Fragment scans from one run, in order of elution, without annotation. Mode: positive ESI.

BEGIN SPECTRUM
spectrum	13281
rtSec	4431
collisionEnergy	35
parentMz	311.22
253.082 [8]
265.145 [4]
267.199 [6]
275.214 [21]
293.230 [100]
END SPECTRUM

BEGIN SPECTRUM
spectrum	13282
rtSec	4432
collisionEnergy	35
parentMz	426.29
223.057 [6]
240.046 [13]
294.301 [5]
297.296 [5]
322.355 [9]
328.095 [13]
333.285 [14]
339.258 [15]
356.369 [20]
379.801 [14]
395.312 [7]
408.196 [100]
END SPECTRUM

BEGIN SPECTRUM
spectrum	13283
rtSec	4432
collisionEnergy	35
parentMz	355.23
281.162 [4]
313.661 [17]
337.266 [100]
END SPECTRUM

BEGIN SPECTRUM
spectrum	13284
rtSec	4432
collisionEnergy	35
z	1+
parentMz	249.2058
117.040 [8]
173.013 [100]
175.023 [7]
204.765 [6]
207.114 [10]
230.915 [7]
END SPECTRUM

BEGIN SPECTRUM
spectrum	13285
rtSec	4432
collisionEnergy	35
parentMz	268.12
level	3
212.107 [100]
252.062 [7]
END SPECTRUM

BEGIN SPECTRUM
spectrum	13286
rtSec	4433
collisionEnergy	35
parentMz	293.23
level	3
133.171 [5]
154.865 [12]
171.052 [11]
209.044 [6]
211.525 [11]
217.370 [9]
223.190 [7]
234.326 [4]
235.187 [39]
239.344 [9]
247.330 [10]
275.210 [100]
END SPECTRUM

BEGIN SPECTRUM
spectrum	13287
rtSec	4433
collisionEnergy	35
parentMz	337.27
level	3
120.955 [15]
127.284 [10]
163.243 [10]
173.146 [25]
181.126 [46]
193.165 [19]
195.247 [19]
207.079 [27]
211.053 [14]
213.247 [18]
223.238 [15]
225.245 [12]
243.242 [63]
255.027 [16]
261.452 [12]
295.689 [17]
309.467 [14]
319.393 [100]
END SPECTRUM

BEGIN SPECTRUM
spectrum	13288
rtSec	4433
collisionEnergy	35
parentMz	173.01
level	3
58.625 [22]
114.918 [18]
116.957 [100]
END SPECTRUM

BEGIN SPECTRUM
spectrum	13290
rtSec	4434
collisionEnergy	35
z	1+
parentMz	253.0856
129.008 [9]
150.987 [100]
151.980 [8]
179.030 [11]
197.010 [11]
225.077 [22]
234.984 [10]
238.146 [27]
END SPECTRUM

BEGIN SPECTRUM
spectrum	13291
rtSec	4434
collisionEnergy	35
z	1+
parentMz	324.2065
268.218 [100]
END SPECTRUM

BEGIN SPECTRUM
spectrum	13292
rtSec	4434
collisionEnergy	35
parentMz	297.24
239.170 [9]
261.206 [7]
265.119 [5]
279.145 [100]
END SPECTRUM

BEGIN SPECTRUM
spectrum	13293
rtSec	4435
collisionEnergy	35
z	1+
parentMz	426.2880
161.182 [6]
166.806 [6]
190.048 [18]
214.932 [11]
347.251 [7]
355.010 [9]
363.260 [15]
364.812 [6]
368.403 [14]
377.441 [8]
380.099 [10]
382.022 [21]
385.122 [25]
390.877 [12]
395.402 [17]
405.818 [16]
408.306 [100]
409.473 [6]
END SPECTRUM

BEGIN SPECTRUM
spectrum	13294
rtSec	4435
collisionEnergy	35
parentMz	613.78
497.489 [36]
518.889 [100]
521.036 [39]
595.452 [75]
596.120 [51]
END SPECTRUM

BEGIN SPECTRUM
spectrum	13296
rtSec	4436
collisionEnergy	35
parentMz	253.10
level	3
151.123 [100]
END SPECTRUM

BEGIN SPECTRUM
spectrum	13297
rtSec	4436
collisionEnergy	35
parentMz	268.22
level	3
212.130 [100]
252.136 [4]
END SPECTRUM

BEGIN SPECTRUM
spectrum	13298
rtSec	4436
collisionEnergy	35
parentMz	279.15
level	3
98.627 [11]
110.994 [5]
114.846 [7]
121.101 [13]
132.981 [11]
137.145 [21]
143.113 [6]
147.267 [9]
159.034 [11]
161.323 [14]
189.172 [8]
191.340 [13]
192.980 [9]
201.090 [6]
203.064 [33]
221.140 [39]
243.270 [12]
261.276 [100]
END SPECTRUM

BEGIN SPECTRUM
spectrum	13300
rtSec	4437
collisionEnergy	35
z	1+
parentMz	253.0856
103.107 [7]
104.887 [6]
128.988 [22]
150.973 [100]
151.965 [8]
166.038 [4]
175.127 [7]
179.219 [6]
181.925 [4]
185.137 [4]
193.783 [6]
210.960 [5]
217.239 [5]
225.046 [22]
238.107 [35]
251.124 [5]
END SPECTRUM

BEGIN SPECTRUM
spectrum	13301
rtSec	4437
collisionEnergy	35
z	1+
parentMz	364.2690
123.002 [25]
138.928 [24]
233.212 [7]
245.094 [9]
277.223 [12]
293.261 [10]
305.295 [24]
318.001 [32]
347.288 [100]
END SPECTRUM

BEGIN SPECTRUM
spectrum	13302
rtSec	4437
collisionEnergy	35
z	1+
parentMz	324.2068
268.160 [100]
END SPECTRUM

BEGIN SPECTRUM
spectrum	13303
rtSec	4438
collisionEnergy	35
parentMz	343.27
307.341 [6]
325.364 [100]
END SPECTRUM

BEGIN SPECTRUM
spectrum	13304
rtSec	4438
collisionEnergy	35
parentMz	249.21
117.025 [14]
172.981 [100]
230.877 [19]
END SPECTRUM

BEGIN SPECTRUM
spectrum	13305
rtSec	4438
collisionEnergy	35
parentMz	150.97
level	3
122.795 [100]
END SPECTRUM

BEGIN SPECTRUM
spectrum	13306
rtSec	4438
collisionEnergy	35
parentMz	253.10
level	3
128.892 [100]
END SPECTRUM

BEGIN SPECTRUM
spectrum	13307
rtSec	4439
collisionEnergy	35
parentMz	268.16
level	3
212.079 [100]
END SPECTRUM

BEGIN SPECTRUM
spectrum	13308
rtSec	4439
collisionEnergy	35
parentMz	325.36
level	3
94.987 [6]
109.168 [9]
130.982 [6]
135.154 [6]
168.924 [5]
195.287 [8]
207.091 [5]
209.201 [5]
211.199 [7]
225.010 [7]
239.388 [7]
241.334 [13]
247.326 [44]
267.347 [5]
281.297 [8]
289.258 [6]
297.196 [9]
307.284 [100]
END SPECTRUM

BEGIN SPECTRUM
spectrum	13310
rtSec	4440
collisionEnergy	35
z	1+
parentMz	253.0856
128.996 [5]
151.048 [100]
151.851 [7]
225.129 [7]
235.142 [9]
238.080 [16]
END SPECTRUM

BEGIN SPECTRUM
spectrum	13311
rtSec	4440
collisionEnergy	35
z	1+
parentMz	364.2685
135.138 [10]
163.125 [16]
175.059 [31]
267.188 [13]
277.232 [11]
282.273 [14]
305.123 [27]
318.894 [28]
346.368 [94]
347.119 [100]
END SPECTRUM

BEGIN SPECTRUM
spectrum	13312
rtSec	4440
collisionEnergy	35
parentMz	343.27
325.239 [100]
END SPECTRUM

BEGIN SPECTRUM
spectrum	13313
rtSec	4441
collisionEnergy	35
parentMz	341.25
247.308 [5]
323.267 [100]
END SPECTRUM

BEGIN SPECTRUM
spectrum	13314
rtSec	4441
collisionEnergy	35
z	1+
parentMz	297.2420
261.223 [9]
279.232 [100]
END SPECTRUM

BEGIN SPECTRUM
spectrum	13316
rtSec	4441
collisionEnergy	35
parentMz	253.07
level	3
151.007 [100]
167.134 [49]
END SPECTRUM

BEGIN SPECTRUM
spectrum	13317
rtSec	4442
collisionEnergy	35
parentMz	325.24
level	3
109.023 [18]
110.976 [15]
153.194 [5]
165.376 [15]
169.259 [14]
185.016 [4]
211.149 [5]
225.091 [11]
247.118 [32]
307.223 [100]
END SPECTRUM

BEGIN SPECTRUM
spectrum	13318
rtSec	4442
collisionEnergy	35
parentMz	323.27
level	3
149.257 [28]
157.010 [32]
163.369 [19]
169.047 [23]
170.939 [27]
183.079 [100]
197.341 [50]
199.159 [56]
209.056 [48]
212.912 [38]
217.307 [36]
245.572 [75]
247.255 [69]
253.135 [26]
259.537 [39]
277.174 [12]
295.338 [18]
305.226 [56]
END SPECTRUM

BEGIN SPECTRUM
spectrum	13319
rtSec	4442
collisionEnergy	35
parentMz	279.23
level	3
105.162 [23]
108.919 [18]
133.266 [20]
135.104 [15]
159.077 [14]
161.225 [30]
169.024 [12]
183.146 [16]
198.881 [9]
209.305 [8]
219.021 [9]
221.201 [20]
233.284 [12]
237.198 [11]
243.313 [17]
250.224 [7]
251.188 [8]
261.310 [100]
END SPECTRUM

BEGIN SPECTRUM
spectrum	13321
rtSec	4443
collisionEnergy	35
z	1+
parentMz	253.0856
137.095 [7]
142.981 [14]
150.893 [100]
151.921 [66]
168.907 [4]
180.141 [5]
186.224 [9]
193.919 [22]
195.125 [9]
198.163 [7]
211.154 [12]
225.231 [10]
226.003 [41]
226.866 [6]
236.152 [32]
236.891 [9]
239.095 [8]
END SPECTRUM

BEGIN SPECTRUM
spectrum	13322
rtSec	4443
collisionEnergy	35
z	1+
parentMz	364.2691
106.921 [10]
121.022 [9]
139.044 [7]
147.025 [9]
158.863 [7]
203.133 [23]
204.164 [9]
208.171 [8]
225.230 [9]
277.293 [8]
285.857 [14]
305.070 [42]
308.245 [8]
310.368 [7]
328.975 [17]
346.159 [100]
347.138 [47]
355.244 [7]
END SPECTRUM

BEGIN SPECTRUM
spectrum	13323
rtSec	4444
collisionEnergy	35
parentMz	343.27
325.251 [100]
END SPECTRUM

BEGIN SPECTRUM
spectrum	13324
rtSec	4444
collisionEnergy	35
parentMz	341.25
323.271 [100]
END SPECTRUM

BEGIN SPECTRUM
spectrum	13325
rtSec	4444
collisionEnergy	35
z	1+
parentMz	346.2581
151.005 [17]
159.029 [13]
189.089 [17]
206.932 [10]
213.183 [11]
223.235 [39]
241.093 [25]
244.069 [10]
249.181 [21]
251.147 [18]
257.220 [9]
267.222 [13]
274.334 [12]
275.285 [41]
279.203 [23]
293.316 [52]
328.328 [100]
329.269 [33]
END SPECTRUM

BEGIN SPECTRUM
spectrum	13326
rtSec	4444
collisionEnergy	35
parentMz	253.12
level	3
129.135 [43]
151.055 [100]
END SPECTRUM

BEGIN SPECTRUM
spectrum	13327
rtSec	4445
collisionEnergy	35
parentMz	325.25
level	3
108.871 [9]
136.771 [6]
140.853 [5]
145.018 [6]
163.167 [10]
169.162 [7]
171.027 [9]
183.076 [5]
207.227 [8]
211.208 [12]
225.247 [6]
236.993 [6]
247.270 [47]
255.219 [7]
269.272 [8]
289.266 [6]
297.388 [6]
307.285 [100]
END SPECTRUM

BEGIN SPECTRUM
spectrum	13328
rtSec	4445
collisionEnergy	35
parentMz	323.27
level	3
98.845 [8]
135.323 [15]
154.632 [11]
165.237 [11]
166.910 [9]
169.064 [40]
171.174 [26]
177.104 [28]
183.035 [34]
193.017 [11]
197.178 [27]
204.639 [6]
209.298 [14]
227.058 [10]
247.379 [39]
295.251 [13]
305.243 [100]
307.277 [6]
END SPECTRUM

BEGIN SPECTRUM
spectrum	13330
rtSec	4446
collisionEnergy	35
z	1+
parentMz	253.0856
102.910 [6]
151.007 [100]
151.973 [45]
166.208 [8]
197.017 [9]
197.998 [5]
225.123 [20]
226.147 [6]
235.104 [5]
238.086 [19]
239.031 [8]
251.140 [5]
END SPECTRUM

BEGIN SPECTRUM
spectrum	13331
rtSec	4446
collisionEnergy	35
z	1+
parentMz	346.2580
120.929 [14]
154.983 [23]
162.813 [14]
165.095 [25]
204.863 [20]
221.071 [24]
223.116 [22]
227.255 [24]
241.261 [25]
275.189 [42]
279.247 [14]
293.273 [72]
297.070 [64]
301.330 [13]
310.279 [44]
311.383 [26]
328.154 [100]
329.074 [43]
END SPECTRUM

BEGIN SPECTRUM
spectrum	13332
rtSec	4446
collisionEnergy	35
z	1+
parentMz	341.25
323.266 [100]
END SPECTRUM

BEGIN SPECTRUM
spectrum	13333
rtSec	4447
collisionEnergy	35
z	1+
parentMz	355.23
224.988 [5]
261.136 [8]
314.093 [9]
319.331 [4]
337.299 [100]
END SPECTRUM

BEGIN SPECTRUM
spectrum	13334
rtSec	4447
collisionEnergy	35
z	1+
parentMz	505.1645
177.927 [34]
253.080 [79]
325.192 [23]
362.284 [35]
380.783 [86]
415.329 [27]
423.990 [68]
446.454 [100]
460.315 [23]
461.520 [67]
469.179 [66]
477.530 [53]
486.741 [93]
END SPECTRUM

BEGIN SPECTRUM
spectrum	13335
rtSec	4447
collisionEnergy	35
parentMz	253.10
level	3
150.911 [100]
170.323 [33]
238.072 [80]
END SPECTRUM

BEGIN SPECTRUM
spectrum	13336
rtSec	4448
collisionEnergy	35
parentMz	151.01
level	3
108.953 [100]
140.876 [87]
END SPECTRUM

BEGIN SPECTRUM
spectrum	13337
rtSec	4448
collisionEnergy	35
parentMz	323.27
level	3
121.300 [11]
135.079 [13]
149.065 [17]
167.124 [15]
169.090 [26]
179.033 [24]
183.031 [40]
196.985 [11]
206.798 [10]
209.167 [17]
241.452 [10]
245.389 [55]
247.070 [18]
257.388 [10]
265.172 [17]
281.312 [11]
295.241 [40]
305.266 [100]
END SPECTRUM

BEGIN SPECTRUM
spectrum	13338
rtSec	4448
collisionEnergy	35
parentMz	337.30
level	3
117.119 [8]
145.041 [6]
165.171 [8]
179.112 [6]
181.326 [7]
185.227 [9]
210.952 [8]
213.179 [10]
219.224 [5]
225.264 [8]
234.789 [6]
243.348 [5]
261.272 [21]
281.380 [9]
293.189 [8]
294.978 [12]
309.540 [12]
319.416 [100]
END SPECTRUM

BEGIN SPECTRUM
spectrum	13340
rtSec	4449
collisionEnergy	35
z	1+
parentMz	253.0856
129.044 [9]
150.976 [100]
151.970 [24]
167.206 [4]
179.097 [6]
198.135 [5]
225.178 [11]
226.234 [7]
238.212 [27]
239.137 [7]
END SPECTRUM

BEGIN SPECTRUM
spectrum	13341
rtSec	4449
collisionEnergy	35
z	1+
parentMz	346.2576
221.215 [8]
227.039 [13]
235.246 [15]
239.185 [21]
249.139 [10]
251.141 [9]
253.099 [13]
257.195 [22]
269.112 [15]
275.254 [60]
279.143 [13]
282.931 [7]
293.244 [57]
297.261 [38]
310.137 [20]
310.995 [48]
328.316 [100]
329.079 [17]
END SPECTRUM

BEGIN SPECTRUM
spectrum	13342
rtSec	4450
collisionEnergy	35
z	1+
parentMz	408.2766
165.136 [31]
191.041 [14]
211.212 [68]
213.112 [76]
229.207 [37]
249.305 [33]
265.295 [83]
273.904 [30]
310.838 [82]
323.302 [46]
354.969 [16]
373.233 [18]
390.185 [100]
391.268 [56]
END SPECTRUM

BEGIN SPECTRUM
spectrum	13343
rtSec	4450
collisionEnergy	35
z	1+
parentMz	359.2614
148.982 [5]
157.139 [4]
201.174 [7]
231.832 [5]
251.177 [22]
265.113 [9]
298.807 [9]
310.162 [15]
341.207 [100]
END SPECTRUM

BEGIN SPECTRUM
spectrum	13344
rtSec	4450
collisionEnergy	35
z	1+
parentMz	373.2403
187.219 [6]
197.193 [11]
224.925 [17]
239.981 [19]
281.038 [14]
311.361 [13]
324.348 [13]
337.268 [16]
355.258 [100]
END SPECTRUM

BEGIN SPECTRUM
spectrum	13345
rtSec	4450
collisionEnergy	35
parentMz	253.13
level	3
238.059 [100]
END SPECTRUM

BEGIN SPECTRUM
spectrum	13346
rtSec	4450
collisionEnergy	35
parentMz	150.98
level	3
95.083 [40]
107.010 [88]
122.905 [54]
132.708 [100]
END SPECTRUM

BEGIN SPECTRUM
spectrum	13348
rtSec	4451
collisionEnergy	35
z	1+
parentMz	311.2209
225.055 [4]
275.130 [15]
293.193 [100]
END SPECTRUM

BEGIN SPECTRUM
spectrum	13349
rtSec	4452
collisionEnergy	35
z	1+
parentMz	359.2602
251.253 [17]
323.244 [10]
341.349 [100]
END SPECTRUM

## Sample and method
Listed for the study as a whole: food metagenome, blank sample
MS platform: LTQ-FT (Thermo Fisher Scientific)
Run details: organism: food metagenome; food: Liquid milk
Project: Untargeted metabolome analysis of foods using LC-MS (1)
